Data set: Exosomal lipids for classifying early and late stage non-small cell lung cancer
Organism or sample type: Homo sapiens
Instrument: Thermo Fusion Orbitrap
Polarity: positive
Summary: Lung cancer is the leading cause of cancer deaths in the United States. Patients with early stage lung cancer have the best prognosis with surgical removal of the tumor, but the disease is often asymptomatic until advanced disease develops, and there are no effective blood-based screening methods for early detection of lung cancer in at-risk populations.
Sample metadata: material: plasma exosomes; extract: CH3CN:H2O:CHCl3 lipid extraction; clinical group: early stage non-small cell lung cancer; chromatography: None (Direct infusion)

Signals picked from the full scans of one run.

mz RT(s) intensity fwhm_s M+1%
496.340 198 6.3e5 194 25
682.487 198 5.7e5 129 -
441.788 198 5.7e5 194 52
876.802 198 5.5e5 178 -
681.650 198 4.8e5 194 43
408.308 198 4.7e5 188 -
440.410 198 4.5e5 194 -
703.575 198 4.4e5 194 40
416.228 198 4.3e5 129 -
529.399 198 4.1e5 194 -
437.193 198 3.9e5 188 -
333.334 198 3.7e5 92 -
808.585 198 3.7e5 188 -
642.618 198 3.6e5 194 -
416.215 198 3.6e5 194 -
279.093 198 3.4e5 129 -
340.357 198 3.0e5 194 -
389.257 198 2.8e5 81 -
568.457 198 2.8e5 194 34
983.875 198 2.2e5 194 75
691.622 198 1.9e5 194 -
813.620 198 1.8e5 194 -
702.651 198 1.8e5 59 39
718.646 198 1.8e5 59 -
522.356 198 1.7e5 194 -
173.449 198 1.6e5 65 -
811.669 198 1.6e5 194 -
665.656 198 1.5e5 92 -
732.553 198 1.5e5 70 -
834.601 198 1.5e5 194 66
474.233 198 1.4e5 194 -
652.418 198 1.4e5 59 -
714.425 198 1.4e5 129 -
428.254 198 1.3e5 188 -
1194.818 198 1.2e5 194 -
814.688 198 1.1e5 194 -
723.588 198 1.0e5 59 -
564.429 198 9.8e4 27 -
243.685 198 9.8e4 54 -
862.684 198 9.3e4 86 -
699.603 198 9.1e4 59 -
259.190 198 8.9e4 81 -
282.204 198 8.6e4 183 -
776.599 198 8.3e4 129 -
935.745 198 8.2e4 38 -
225.149 198 8.1e4 92 -
696.577 198 8.0e4 178 -
904.833 198 7.9e4 32 -
191.107 198 7.7e4 59 -
345.238 198 7.7e4 183 -
851.789 198 7.5e4 200 -
795.609 198 7.5e4 167 -
643.519 198 7.4e4 48 -
769.594 198 7.3e4 32 -
664.603 198 7.1e4 151 -
654.515 198 6.6e4 108 -
832.582 198 5.9e4 54 -
199.169 198 5.7e4 54 -
532.411 198 5.7e4 92 -
755.620 204 1.8e5 194 -
673.589 204 1.8e5 188 -
467.244 204 8.7e4 178 -
858.482 204 6.4e4 32 -
333.283 204 6.2e4 135 -
430.914 209 2.5e5 129 -
566.889 209 2.1e5 129 -
355.070 209 1.5e5 194 -
681.637 209 1.3e5 183 -
1211.610 209 1.1e5 32 -
328.357 209 1.0e5 59 -
260.258 209 7.4e4 92 -
1211.467 209 6.8e4 43 -
735.573 209 6.3e4 43 -
235.169 215 7.7e5 194 -
462.147 215 4.8e5 194 -
268.263 215 3.6e5 92 19
468.441 215 2.7e5 194 -
848.770 215 2.1e5 194 72
531.408 215 1.6e5 194 -
524.371 215 1.6e5 199 -
850.786 215 1.4e5 194 -
299.306 215 1.2e5 92 -
794.606 215 1.2e5 194 -
781.555 215 1.0e5 92 -
453.188 215 9.1e4 178 -
277.180 215 8.9e4 183 -
665.598 215 8.6e4 172 -
251.164 215 6.6e4 92 -
285.170 215 6.5e4 124 -
518.322 215 6.3e4 81 -
616.816 215 5.4e4 135 -
326.378 220 1.6e7 92 1
316.212 220 6.2e6 70 15
244.263 220 5.9e6 92 -
288.290 220 4.3e6 92 -
327.381 220 3.7e6 92 10
432.280 220 3.3e6 54 18
476.307 220 2.9e6 54 19
663.454 220 2.9e6 188 41
388.254 220 2.9e6 54 -
